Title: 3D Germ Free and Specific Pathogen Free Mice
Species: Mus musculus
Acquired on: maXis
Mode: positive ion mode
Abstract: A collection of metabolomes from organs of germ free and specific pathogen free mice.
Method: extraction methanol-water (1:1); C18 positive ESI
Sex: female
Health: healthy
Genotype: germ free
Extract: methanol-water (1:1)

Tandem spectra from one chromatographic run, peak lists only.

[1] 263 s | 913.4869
mass	115.0844	229.1149	342.1932	343.1978	344.1805	345.1846	346.1952	348.1984	457.2299	458.2295	542.3131	570.3115	571.3143	913.4910
Int.	17	26	20	23	86	28	17	15	100	43	16	42	34	18

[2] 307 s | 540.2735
mass	84.0430	162.0198	162.0375	201.1207	233.1895	234.1924	235.1971	246.0193	287.1158	309.1050	320.1802	338.8190	358.8733	360.9285
Int.	10	19	11	12	100	20	10	11	9	10	11	9	10	10

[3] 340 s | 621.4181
mass	81.0701	137.0038	140.0664	160.8755	174.0802	231.0570	309.1631	383.2109	413.9661	466.9285	511.0323	515.2289	577.0256	621.4181
Int.	16	12	9	11	11	9	11	13	9	10	13	11	10	100

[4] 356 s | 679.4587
mass	84.0831	169.0941	176.1348	339.2218	373.1799	383.9667	504.9799	518.0943	567.0329	619.0004	625.0190	670.7263	671.3700	679.4609
Int.	14	9	10	10	10	11	13	10	10	11	13	11	9	100

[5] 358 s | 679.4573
mass	97.9944	134.9754	184.0786	219.1345	233.1770	260.8754	339.6608	366.9540	393.0601	425.1549	489.7957	574.0022	587.6460	679.4580
Int.	10	10	10	11	10	11	9	10	10	10	10	11	11	100

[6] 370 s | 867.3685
mass	119.0852	427.2523	432.2303	432.3419	438.4849	453.1692	454.1689	455.1665	456.8680	565.1313	645.1413	711.2441	775.0154	837.3545
Int.	6	5	6	6	5	100	38	11	6	5	5	6	6	6

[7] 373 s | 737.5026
mass	140.9951	211.9413	387.1163	437.1905	461.9514	535.3572	597.4941	617.1129	619.2282	644.9803	673.1536	684.5166	699.3298	737.5038
Int.	7	8	7	19	9	10	7	7	7	8	7	7	8	100

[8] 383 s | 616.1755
mass	121.0979	196.9421	382.9114	411.2609	417.1026	469.0099	469.0745	545.2258	555.1536	557.1656	558.1664	562.2568	614.1659	616.1758
Int.	10	17	11	12	15	11	11	10	11	31	22	10	11	100

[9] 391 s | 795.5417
mass	249.0307	255.0266	361.2796	437.2116	459.2543	479.1984	512.2012	588.5763	618.5990	625.0778	705.0685	723.0237	733.0859	795.5442
Int.	12	10	12	11	10	14	14	10	10	13	10	11	14	100

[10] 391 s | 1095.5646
mass	385.2748	386.2780	387.2981	409.1671	481.2312	524.2794	526.2922	527.3063	548.4935	568.3374	569.3448	571.2633	592.2663	592.3226
Int.	77	23	17	16	14	20	100	17	20	24	17	15	25	15

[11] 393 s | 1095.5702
mass	385.2744	386.2755	508.2844	509.2839	526.2913	527.2975	548.2787	568.3425	569.3397	570.2526	571.2782	592.2510	592.3198	593.2617
Int.	11	26	11	17	100	45	16	12	13	36	13	23	9	21

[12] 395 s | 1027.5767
mass	142.0306	177.1650	342.1824	361.2769	362.2702	385.2698	502.2925	503.2921	508.2818	521.2151	524.2774	526.2924	527.3003	528.3010
Int.	13	12	14	17	15	16	79	46	32	12	28	100	46	12

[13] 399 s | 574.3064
mass	48.9800	98.9855	109.0311	155.0108	173.0215	176.1215	184.0679	186.0881	226.2479	261.0391	313.2739	314.2818	468.2140	495.3106
Int.	14	22	22	14	20	15	18	16	15	15	100	20	14	19

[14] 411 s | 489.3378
mass	202.1566	239.0201	253.0560	302.0824	359.2535	365.1484	371.1569	384.1884	401.1735	419.1766	419.2235	437.1920	475.9059	489.3438
Int.	14	13	11	13	13	11	21	11	22	18	12	14	11	100

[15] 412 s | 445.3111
mass	86.0097	127.0381	136.9270	184.0760	214.0676	322.3213	324.0152	345.3484	360.2489	399.2283	401.1506	402.1729	405.9569	445.3112
Int.	14	10	8	7	10	8	11	8	8	10	7	10	8	100

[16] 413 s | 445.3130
mass	91.0554	93.0657	114.8670	131.0892	261.1771	279.2478	281.1444	303.9784	305.1613	323.2281	337.0243	419.1750	427.2517	445.3128
Int.	11	10	10	10	10	12	10	9	11	9	10	14	10	100

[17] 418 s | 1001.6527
mass	104.1105	105.1128	128.9971	184.0791	307.0187	422.2131	522.3560	523.3553	524.3564	544.3296	544.4231	545.3412	560.3071	688.1766
Int.	11	16	11	10	10	10	100	24	12	20	9	10	17	11

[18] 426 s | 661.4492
mass	164.9222	184.0680	242.2920	255.1601	343.1945	345.0863	355.2185	449.2815	483.1232	492.1393	508.2772	519.3526	539.1718	661.4486
Int.	13	14	12	17	13	14	13	15	11	14	11	12	12	100

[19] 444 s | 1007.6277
mass	341.3079	342.3052	422.2699	464.3127	465.2322	465.3115	482.3247	483.3216	484.3298	504.3014	508.2933	524.3756	526.2866	527.2899
Int.	42	18	9	14	13	12	100	42	20	44	11	25	57	33

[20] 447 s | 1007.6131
mass	104.1079	252.0768	337.8939	449.3724	458.2712	482.3219	507.3696	523.6367	524.3068	524.3718	525.3737	526.2856	526.3725	546.3516
Int.	12	14	14	12	11	17	15	15	16	100	53	14	23	16

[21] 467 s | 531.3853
mass	143.0108	203.0536	225.8774	242.2766	255.1539	296.1212	312.8563	329.2101	354.0469	372.8344	472.3224	512.0399	523.2833	531.3856
Int.	11	10	11	14	17	19	12	17	10	14	10	16	10	100

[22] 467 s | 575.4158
mass	90.0530	109.1163	195.0083	200.9066	215.1394	303.1235	314.9942	321.2305	397.0472	420.3164	431.3094	490.9496	529.0195	575.4160
Int.	9	12	14	10	9	9	11	10	10	10	13	13	10	100

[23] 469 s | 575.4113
mass	127.1456	149.0130	152.1057	217.1703	248.8081	265.0368	289.1738	309.1924	317.2026	328.9249	337.2216	469.3844	545.8060	575.4109
Int.	14	16	14	16	13	14	14	13	14	13	14	18	15	100

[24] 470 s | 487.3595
mass	124.1221	206.9240	225.2143	239.1398	269.9622	288.8662	349.0485	353.2726	354.2934	365.1550	371.1617	441.2861	445.3375	487.3628
Int.	10	8	8	12	11	13	7	7	9	7	8	7	7	100

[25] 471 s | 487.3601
mass	86.0960	91.0554	118.0698	151.0459	156.0560	214.0878	354.9446	354.9933	372.1700	383.7635	423.1814	427.1983	485.3491	487.3597
Int.	11	9	10	8	8	8	9	8	7	8	9	7	10	100

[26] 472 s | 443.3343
mass	86.0982	91.0535	95.0824	123.1165	147.1189	160.0821	164.9245	194.8941	216.0293	261.1322	301.7985	322.9959	376.9674	443.3338
Int.	9	7	9	9	8	11	7	7	7	8	8	7	7	100

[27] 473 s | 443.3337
mass	95.0862	98.9866	112.9977	186.0851	200.0730	211.0966	261.1353	268.7289	313.2882	322.2695	329.1770	385.1587	407.3474	443.3334
Int.	8	13	7	7	7	9	9	7	7	8	7	7	6	100

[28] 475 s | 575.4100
mass	88.0756	104.1043	109.1057	164.9245	267.1866	294.1163	311.9808	396.3773	403.1577	432.7670	438.2386	497.0590	568.0878	575.4141
Int.	10	11	12	10	15	10	11	11	10	10	10	13	10	100

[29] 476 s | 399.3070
mass	98.9828	118.0893	121.1044	175.1176	195.0829	219.1756	227.1156	255.2202	271.0968	297.2963	318.1627	341.2232	347.2903	399.3080
Int.	11	16	11	10	13	11	13	15	11	11	13	12	10	100

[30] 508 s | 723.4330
mass	133.1021	184.0732	194.0211	216.0644	224.1417	334.1696	361.2736	373.2123	374.2165	399.1209	542.4893	604.0757	707.0034	720.5192
Int.	28	19	16	15	20	15	31	100	30	21	20	18	16	15

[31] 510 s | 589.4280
mass	108.0908	126.0029	175.1309	182.9288	249.0653	265.8530	276.1310	288.1809	349.2158	358.9559	422.0538	556.3616	586.3024	589.4265
Int.	16	12	11	12	15	15	12	13	12	11	13	13	13	100

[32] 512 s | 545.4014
mass	104.1083	121.0584	123.0371	175.1465	186.9077	217.1087	242.2788	285.0879	347.1976	389.1526	477.3549	488.9774	543.3424	545.4027
Int.	11	10	12	11	8	10	15	10	11	10	10	12	11	100

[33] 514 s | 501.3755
mass	134.0810	168.0436	184.0706	190.1203	220.2071	344.2227	361.2004	386.1860	399.2245	463.1480	464.2395	465.2508	499.2869	501.3764
Int.	8	12	7	9	8	8	7	8	8	7	9	8	7	100

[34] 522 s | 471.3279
mass	111.0811	161.9743	216.0763	218.9141	229.1154	238.7345	242.2920	251.0452	307.1076	315.1846	363.1700	392.3003	469.3437	471.3273
Int.	17	18	15	18	14	18	13	63	31	14	39	16	18	100

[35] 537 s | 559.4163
mass	121.0608	139.1129	184.0733	184.8851	187.0247	203.1215	225.0475	227.0469	233.1862	339.1776	358.0640	377.2960	397.3163	559.4160
Int.	17	19	21	18	20	19	18	17	18	18	23	17	18	100

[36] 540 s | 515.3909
mass	86.1075	95.0864	143.0216	154.0216	197.0733	201.0784	255.1887	257.2442	257.2676	284.3033	311.1882	459.2206	513.3179	515.3924
Int.	11	12	15	12	13	12	12	20	12	12	12	12	19	100

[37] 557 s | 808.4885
mass	121.1066	164.0101	184.0734	185.0805	216.9184	339.2798	426.9149	623.5079	667.5223	671.4979	672.5076	769.4731	806.5592	808.4800
Int.	10	18	100	20	10	10	11	13	12	18	14	11	13	52

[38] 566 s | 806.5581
mass	86.1018	117.9596	157.0979	184.0731	184.1061	185.0734	185.1302	399.2504	438.2968	497.3647	621.5004	623.4996	667.5268	802.5252
Int.	10	9	9	100	9	16	10	9	10	11	14	13	18	11

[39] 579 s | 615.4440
mass	87.0457	175.1309	215.0313	255.9162	272.2272	301.1364	312.2936	417.3380	447.3492	451.2890	552.9813	568.5052	612.3876	615.4466
Int.	14	12	9	11	8	9	11	10	11	12	8	9	9	100

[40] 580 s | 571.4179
mass	123.0394	132.0995	133.0838	167.9816	242.2839	288.1674	312.3182	317.3478	387.3625	463.2846	493.1140	568.5811	569.5200	571.4193
Int.	11	12	14	11	12	13	12	11	18	12	17	15	13	100

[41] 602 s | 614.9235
mass	69.9998	89.0595	111.1206	157.0880	157.1212	175.1331	177.1185	207.1382	215.1660	235.1751	396.2541	545.3453	611.8874	612.3995
Int.	48	78	53	45	100	47	56	48	52	52	53	42	52	52

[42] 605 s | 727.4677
mass	200.1239	229.1429	267.1868	361.2745	362.2740	684.4047	685.4351	685.5422	686.4388	687.4396	688.4551	727.4703
Int.	7	4	4	5	5	4	100	6	55	15	6	16

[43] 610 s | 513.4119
mass	83.0864	109.1016	233.1741	283.2721	283.3018	311.2686	349.1190	353.2427	415.8286	449.3864	487.8047	489.8076	511.3184	513.4109
Int.	11	9	8	8	11	8	9	8	8	11	9	8	8	100

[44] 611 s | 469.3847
mass	161.0975	174.9941	176.0608	184.8860	223.1459	235.1695	243.2830	288.7245	300.8364	312.2199	386.9754	467.2337	467.2982	469.3859
Int.	12	11	9	13	9	7	7	6	9	7	7	6	12	100

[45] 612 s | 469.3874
mass	57.0505	136.1167	137.0180	168.1082	171.0125	267.0898	270.2438	288.2658	354.4289	407.2523	425.3141	452.2364	467.2087	469.3849
Int.	9	7	12	8	9	7	11	11	10	9	10	10	11	100

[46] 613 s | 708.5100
mass	150.8729	152.8203	184.0738	185.0747	269.2220	369.3539	439.1850	495.2656	551.3325	607.2813	607.3973	663.4489	663.5439	706.5463
Int.	13	10	100	10	11	11	11	28	12	11	27	15	11	17

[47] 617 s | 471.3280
mass	138.9250	171.0065	184.8882	231.0535	281.1806	300.9908	302.1818	317.2869	413.3143	425.2933	426.1916	468.3030	469.3789	471.3283
Int.	10	11	14	11	16	11	17	9	15	15	11	15	46	100

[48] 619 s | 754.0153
mass	87.0452	117.0928	145.0831	184.0738	200.1208	203.1257	229.1421	261.1676	345.2192	385.2744	386.2748	387.2792	388.2876	750.5468
Int.	100	54	46	66	58	63	54	67	53	77	77	42	49	44

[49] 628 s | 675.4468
mass	87.0433	107.9690	115.0745	157.1243	175.1310	178.1134	182.8643	198.1154	206.1384	264.1801	319.2081	545.8663	672.4650	675.4488
Int.	15	14	17	14	15	14	13	14	14	30	13	16	19	100

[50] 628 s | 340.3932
mass	82.0359	98.0948	125.0941	139.9793	162.0120	184.8832	254.9917	338.3430	340.3911
Int.	10	14	10	13	9	11	9	8	100

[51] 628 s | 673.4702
mass	101.0982	157.1197	177.1173	203.1285	215.1589	264.1896	274.2052	291.2191	293.7144	296.1929	363.9822	447.3282	669.9585	670.4211
Int.	49	77	55	52	61	53	100	48	69	48	49	48	48	49

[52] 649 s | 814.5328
mass	117.0890	160.1475	200.1199	203.1266	214.1325	229.1424	243.2889	258.1608	267.1800	287.1872	345.2286	771.4874	812.5308	814.5319
Int.	26	15	28	19	18	28	15	18	17	19	14	14	23	100

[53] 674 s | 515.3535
mass	107.9661	115.9650	173.1115	256.2635	279.3449	291.2265	295.8823	336.8031	381.1909	446.2577	470.2644	497.3972	513.4066	515.3551
Int.	17	17	13	20	13	13	13	13	12	18	12	12	15	100

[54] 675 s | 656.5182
mass	117.0960	133.0793	161.0774	267.0700	282.2759	290.9854	291.1210	351.0088	402.2010	588.2346	588.5329	589.5378	590.5518	653.4792
Int.	14	10	9	9	10	10	11	10	10	10	100	51	15	9

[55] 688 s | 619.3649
mass	218.9196	248.1405	264.2606	287.1527	304.9253	324.1473	347.0457	422.0413	558.7972	561.4130	617.3712	617.4819	617.5781	619.3646
Int.	11	11	10	13	10	10	12	12	10	14	16	12	12	100

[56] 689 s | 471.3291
mass	80.9486	104.9785	131.0145	198.1549	210.1480	226.9573	306.1212	343.2133	349.2200	384.2045	403.0788	413.1947	469.3785	471.3294
Int.	10	11	14	12	11	11	10	15	12	10	13	10	19	100

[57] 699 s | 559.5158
mass	156.9861	158.9667	216.9300	226.9492	252.9706	254.9788	257.9138	336.1600	454.2414	478.8588	501.4518	515.3221	527.4057	559.5157
Int.	12	13	14	12	16	13	13	12	13	14	15	14	12	100

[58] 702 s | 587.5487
mass	184.8866	216.9186	227.1222	239.0113	255.9932	273.1042	318.8696	394.8918	443.8549	455.1920	509.6773	523.0021	576.4542	587.5480
Int.	8	8	9	10	8	10	8	9	8	10	11	8	10	100

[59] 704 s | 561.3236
mass	90.9758	129.0558	184.8859	226.9569	242.1649	367.1787	515.3298	516.3410	537.9581	559.3820	559.4527	559.5139	559.6144	561.3190
Int.	13	17	14	12	14	13	24	15	15	88	17	67	14	100

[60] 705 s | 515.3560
mass	134.9988	226.9494	254.8779	269.0915	313.2117	329.1671	336.8099	343.8250	412.8918	415.8051	426.8003	471.8390	513.4093	515.3550
Int.	12	13	13	12	12	12	12	15	13	16	17	12	12	100

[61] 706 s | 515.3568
mass	91.0085	107.9693	184.8921	203.0571	218.9178	245.1097	299.2047	318.7946	403.1997	408.8233	428.2652	513.3694	513.4114	515.3558
Int.	14	14	12	12	11	12	16	11	13	10	13	12	17	100

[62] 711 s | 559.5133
mass	123.1206	135.0004	242.2787	252.9571	277.0690	309.8630	323.2953	357.1492	365.2072	391.1656	469.3055	515.3136	516.3219	559.5136
Int.	21	22	26	19	22	22	18	24	19	21	20	37	21	100

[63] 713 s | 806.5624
mass	131.0395	166.0680	184.0746	185.0809	186.0802	200.9518	207.1418	341.1983	341.2974	398.2684	658.4944	667.3333	669.2295	806.5586
Int.	8	7	100	13	7	10	14	15	8	7	9	8	9	22

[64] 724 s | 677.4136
mass	270.2537	335.2322	336.7954	337.2370	395.2473	524.4987	534.3185	551.3290	573.5083	597.3827	605.4017	610.4598	614.3263	677.4048
Int.	15	14	19	15	14	15	14	17	18	16	15	17	14	100

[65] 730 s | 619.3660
mass	113.0674	228.9976	233.1707	269.2440	313.1299	322.1282	482.1965	487.3083	501.3358	504.7778	574.3589	614.9749	616.5734	619.3647
Int.	10	12	11	13	10	10	10	11	11	10	10	10	15	100

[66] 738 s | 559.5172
mass	124.1177	171.9883	201.1262	256.1261	285.9748	302.8428	324.9818	363.2847	445.2159	499.4909	515.3162	557.4262	557.4832	559.5176
Int.	26	18	20	20	20	18	22	23	20	22	38	27	19	100

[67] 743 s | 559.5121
mass	158.9593	197.1118	226.9492	300.1774	312.0575	319.1911	367.1016	469.4349	491.2958	509.7107	514.3031	515.3260	557.4296	559.5181
Int.	17	16	23	18	18	18	16	16	17	15	16	34	20	100

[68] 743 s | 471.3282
mass	91.9413	176.0708	184.0674	184.8882	229.1899	297.2365	298.9560	415.0450	425.3383	427.2591	446.8017	461.2661	469.3778	471.3241
Int.	7	13	13	13	8	8	9	7	7	6	13	11	10	100

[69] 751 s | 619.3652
mass	122.1018	133.9749	158.9649	187.0463	270.9723	312.0440	375.1325	545.7778	559.4976	573.3535	579.0512	616.5798	617.4189	619.3677
Int.	13	13	11	12	11	11	11	13	11	21	11	15	37	100

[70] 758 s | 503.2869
mass	140.0788	162.1014	180.0802	191.0321	199.0717	232.9778	334.0113	355.1151	358.2009	399.2522	411.2708	457.2870	501.3878	503.2831
Int.	11	13	12	13	15	12	12	11	14	12	15	26	26	100

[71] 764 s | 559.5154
mass	87.0406	148.9303	165.0674	226.9606	235.1569	284.8058	329.3211	352.9024	358.9553	381.9389	512.3760	515.3139	557.4630	559.5145
Int.	13	11	9	12	11	10	11	9	11	9	11	10	12	100

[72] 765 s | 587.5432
mass	80.9466	150.9751	157.1207	216.9221	254.2367	315.1948	402.8745	404.1643	502.3204	543.4400	548.0048	585.4313	585.5246	587.5480
Int.	14	14	15	16	14	13	12	15	14	13	12	12	15	100

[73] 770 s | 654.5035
mass	208.1383	275.0486	283.3187	346.0173	351.2246	387.2452	391.2534	570.3601	586.5170	586.6780	587.5182	588.5100	596.3763	651.5526
Int.	13	9	11	9	10	10	9	10	100	9	31	24	11	20

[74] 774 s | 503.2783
mass	216.9220	226.1184	311.0502	329.1870	345.1697	368.9889	399.2320	443.3331	444.2319	457.2739	458.2990	501.3345	501.3784	503.2758
Int.	8	17	6	8	9	7	17	9	11	14	7	13	22	100

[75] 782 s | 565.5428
mass	82.0683	141.0987	250.2536	262.2532	263.2543	264.2639	266.2842	280.2607	314.3520	516.3239	517.3337	562.3208	562.3604	563.3412
Int.	8	9	9	100	13	8	7	14	8	9	9	8	7	8

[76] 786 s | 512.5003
mass	89.0078	115.0214	143.0160	146.1347	161.0282	184.0707	226.9481	313.2852	424.8029	451.8174	465.1952	469.3504	471.7910	507.8068
Int.	13	12	100	14	22	12	15	12	12	12	13	12	15	13

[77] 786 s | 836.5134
mass	184.0742	253.8784	362.9244	385.2365	509.2940	538.3908	540.9954	559.5489	649.5214	667.5262	832.6522	833.6504	834.5364	836.5134
Int.	25	16	15	16	11	11	12	11	13	21	15	12	14	100

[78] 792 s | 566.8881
mass	90.9757	115.0783	140.0666	158.9662	184.8920	226.9507	227.8716	227.9550	252.8761	262.2538	296.0258	299.3038	321.1629	442.8040
Int.	12	16	11	56	11	100	12	13	10	19	14	13	11	12

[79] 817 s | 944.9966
mass	129.1053	176.9320	220.0033	227.0226	248.8998	290.9318	300.9774	322.9537	382.8684	499.1085	720.8814	736.1887	764.5902	823.2795
Int.	75	73	71	67	100	68	76	72	67	68	95	71	67	89
